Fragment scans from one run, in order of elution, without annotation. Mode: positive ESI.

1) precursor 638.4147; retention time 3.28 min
mz  norm. int.
582.2611  100
353.1948  23
638.4073  21
621.3188  21
621.2960  10
59.0611  3

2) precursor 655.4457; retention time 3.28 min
mz  norm. int.
638.3134  100
655.4479  69
526.1708  9
582.2890  5
277.2174  4
133.0869  4
233.1898  4
526.2054  3
354.1962  2
393.0885  2
582.2406  2
209.1183  2
470.1175  2
337.0299  1
149.0993  1
582.2625  1
303.2422  1
89.0585  1

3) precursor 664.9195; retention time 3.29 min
mz  norm. int.
647.4334  100
277.2159  33
233.1891  28
321.2429  15
133.0878  14
535.3072  12
121.0643  11
278.2193  10
89.0612  9
165.0919  9
147.0820  9
177.1117  8
221.1354  7
603.4088  7
495.2536  7
57.0730  7
355.2088  6
234.1896  6

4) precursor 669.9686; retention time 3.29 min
mz  norm. int.
661.4581  100
277.2191  98
233.1890  85
249.0922  74
278.2183  60
234.1924  57
121.0652  56
165.0913  56
605.3588  48
133.0880  47
667.7971  45
338.1494  41
57.0720  40
89.0610  40
661.4211  32
147.0817  31
221.1069  29
382.2382  28

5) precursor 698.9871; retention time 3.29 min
mz  norm. int.
133.0825  100
690.4898  98
277.2105  41
87.0427  23

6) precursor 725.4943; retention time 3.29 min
mz  norm. int.
725.5047  100
665.2144  11
638.3278  5
89.0611  4
265.1644  3
88.1173  3
88.1110  2
100.1092  2
100.1191  2

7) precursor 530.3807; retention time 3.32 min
mz  norm. int.
530.3787  100
273.2222  19
521.8542  17
219.1238  10
371.2205  10
57.0751  8
488.3712  7
471.3300  7
207.1292  7
446.8114  4
444.3326  4
177.1108  2
161.0995  2

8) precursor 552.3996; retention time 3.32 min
mz  norm. int.
552.3995  100
488.3569  15
444.3369  15
532.3869  12
273.2149  9
277.2120  8
317.2514  5
89.0627  5
400.3047  5
161.0950  4
544.4017  4
427.3078  4
87.0474  4
543.8897  3
233.1977  3
515.3516  3
253.1459  3
249.1467  3

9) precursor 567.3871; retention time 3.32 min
mz  norm. int.
567.3869  100
453.7547  6
121.0623  5
277.2178  4
233.1914  3
57.0745  2
89.0629  2
147.0884  2
119.0871  2
133.0814  1
131.0733  1

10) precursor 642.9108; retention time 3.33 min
mz  norm. int.
233.1902  100
277.2154  63
278.2216  59
577.8683  52
57.0723  51
121.0656  45
165.0909  36
234.1990  33
219.1749  31
135.1195  31
147.0844  30
355.2189  29
513.3286  29
133.0837  28
407.2100  27
235.1312  24
521.8095  24
220.1822  24

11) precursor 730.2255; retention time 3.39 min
mz  norm. int.
447.2628  100
278.2263  79
559.3762  28

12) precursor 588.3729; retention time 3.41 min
mz  norm. int.
588.3693  100
458.3165  12
571.4366  9
459.3219  9
133.0887  5
410.7300  3
121.0648  3
209.1130  3
277.2185  3
515.3649  3
467.7361  2
165.0902  2
103.0373  2
87.0454  2
177.0944  2
135.1224  1
57.0726  1
403.2168  1

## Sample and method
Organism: Rattus norvegicus
Study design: Rats selectively bred for low (LCR) or high (HCR) running capacity were sampled at rest or after 10 minutes of exercise. Mitochondria isolated from gastrocnemius muscle were profiled by lipidomics-style LC-MS. The design compares exercise versus rest and the two lines.
Strain: high capacity runner (HCR)
Method: positive mode
Treatment: rest (no exercise)
Material: isolated skeletal muscle mitochondria (gastrocnemius)
Study: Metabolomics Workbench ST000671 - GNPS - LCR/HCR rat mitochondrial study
